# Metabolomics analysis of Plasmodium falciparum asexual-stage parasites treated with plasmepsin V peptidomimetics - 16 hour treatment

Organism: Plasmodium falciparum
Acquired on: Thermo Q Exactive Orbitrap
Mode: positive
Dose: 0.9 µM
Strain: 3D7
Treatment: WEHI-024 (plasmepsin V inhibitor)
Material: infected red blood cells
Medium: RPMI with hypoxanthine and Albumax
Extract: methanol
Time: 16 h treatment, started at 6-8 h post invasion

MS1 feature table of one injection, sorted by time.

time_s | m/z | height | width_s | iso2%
279 | 246.097 | 9.0e4 | 5 | -
279 | 278.100 | 9.0e4 | 4 | -
279 | 155.106 | 8.4e4 | 13 | -
279 | 100.111 | 6.9e4 | 14 | -
280 | 261.131 | 3.1e5 | 4 | -
280 | 173.081 | 2.3e5 | 4 | -
280 | 245.136 | 2.1e5 | 4 | -
280 | 195.102 | 1.8e5 | 178 | -
280 | 818.711 | 1.7e5 | 33 | -
280 | 239.138 | 1.6e5 | 5 | -
280 | 286.091 | 1.5e5 | 5 | -
280 | 185.117 | 1.5e5 | 12 | -
280 | 371.265 | 1.5e5 | 3 | -
280 | 266.113 | 1.3e5 | 4 | -
280 | 383.296 | 1.2e5 | 3 | -
280 | 264.108 | 1.1e5 | 6 | -
280 | 186.076 | 8.0e4 | 6 | -
281 | 308.568 | 3.1e5 | 5 | -
281 | 166.050 | 2.8e5 | 47 | -
281 | 473.339 | 1.7e5 | 5 | -
281 | 220.058 | 1.6e5 | 16 | -
281 | 302.565 | 1.2e5 | 3 | -
281 | 188.128 | 1.1e5 | 5 | -
281 | 174.112 | 9.8e4 | 5 | -
281 | 172.096 | 4.8e4 | 6 | -
282 | 743.539 | 1.1e5 | 20 | -
282 | 160.097 | 9.0e4 | 11 | -
282 | 840.700 | 8.1e4 | 9 | -
282 | 104.070 | 4.5e4 | 13 | -
283 | 247.166 | 2.9e5 | 17 | -
283 | 800.670 | 1.2e5 | 23 | -
283 | 748.576 | 1.0e5 | 12 | -
283 | 170.117 | 8.1e4 | 7 | -
283 | 737.577 | 7.9e4 | 15 | -
283 | 90.744 | 7.8e4 | 7 | -
283 | 837.612 | 5.9e4 | 7 | -
283 | 773.583 | 4.3e4 | 4 | -
284 | 350.267 | 1.5e5 | 12 | -
284 | 630.618 | 1.2e5 | 8 | -
284 | 838.554 | 7.7e4 | 9 | -
284 | 130.159 | 6.8e4 | 4 | -
285 | 348.772 | 7.2e4 | 7 | -
285 | 158.081 | 3.3e4 | 9 | -
286 | 87.400 | 1.5e5 | 4 | -
286 | 791.629 | 1.2e5 | 9 | -
286 | 762.505 | 8.3e4 | 6 | -
286 | 280.263 | 7.5e4 | 8 | -
286 | 193.095 | 6.8e4 | 6 | -
286 | 791.553 | 6.3e4 | 6 | -
286 | 340.348 | 3.6e4 | 22 | -
286 | 360.255 | 3.1e5 | 11 | -
286 | 697.522 | 2.2e5 | 9 | -
286 | 214.091 | 2.1e5 | 63 | -
286 | 209.164 | 1.6e5 | 17 | -
286 | 726.550 | 1.1e5 | 29 | -
286 | 810.670 | 3.6e4 | 20 | -
287 | 612.554 | 1.0e5 | 42 | -
287 | 268.104 | 1.0e5 | 31 | -
287 | 114.091 | 9.8e4 | 16 | -
287 | 792.552 | 7.8e4 | 18 | -
287 | 796.620 | 6.9e4 | 5 | -
287 | 90.744 | 6.7e4 | 18 | -
287 | 255.112 | 5.6e4 | 14 | -
287 | 873.800 | 5.1e4 | 7 | -
287 | 148.039 | 5.1e4 | 8 | -
288 | 194.117 | 2.6e5 | 62 | -
288 | 385.346 | 1.1e5 | 19 | -
288 | 755.574 | 9.6e4 | 5 | -
288 | 128.070 | 7.3e4 | 5 | -
288 | 744.600 | 7.2e4 | 16 | -
288 | 87.518 | 6.6e4 | 22 | -
288 | 269.099 | 6.2e4 | 11 | -
288 | 322.271 | 5.7e4 | 9 | -
288 | 90.066 | 5.7e4 | 15 | -
288 | 761.512 | 3.4e4 | 19 | -
289 | 610.864 | 2.7e5 | 177 | -
289 | 129.957 | 1.4e5 | 89 | -
289 | 383.330 | 1.3e5 | 23 | -
289 | 186.124 | 1.1e5 | 42 | -
289 | 193.143 | 3.3e4 | 6 | -
289 | 749.628 | 3.3e4 | 7 | -
290 | 622.611 | 1.2e5 | 46 | -
290 | 87.400 | 1.2e5 | 22 | -
290 | 128.970 | 8.2e4 | 9 | -
290 | 227.131 | 6.4e4 | 8 | -
290 | 128.935 | 4.8e4 | 18 | -
291 | 650.640 | 2.1e5 | 75 | -
291 | 640.585 | 8.7e4 | 10 | -
291 | 631.621 | 8.5e4 | 12 | -
291 | 288.289 | 7.4e4 | 23 | -
291 | 87.063 | 6.3e4 | 10 | -
291 | 840.572 | 4.9e4 | 21 | -
292 | 772.581 | 1.3e5 | 9 | -
292 | 814.555 | 6.3e4 | 17 | -
292 | 188.032 | 6.0e4 | 14 | -
292 | 87.511 | 5.8e4 | 9 | -
292 | 698.793 | 5.5e4 | 8 | -
293 | 654.828 | 1.5e5 | 174 | -
293 | 720.594 | 7.0e4 | 8 | -
293 | 393.863 | 6.8e4 | 4 | -
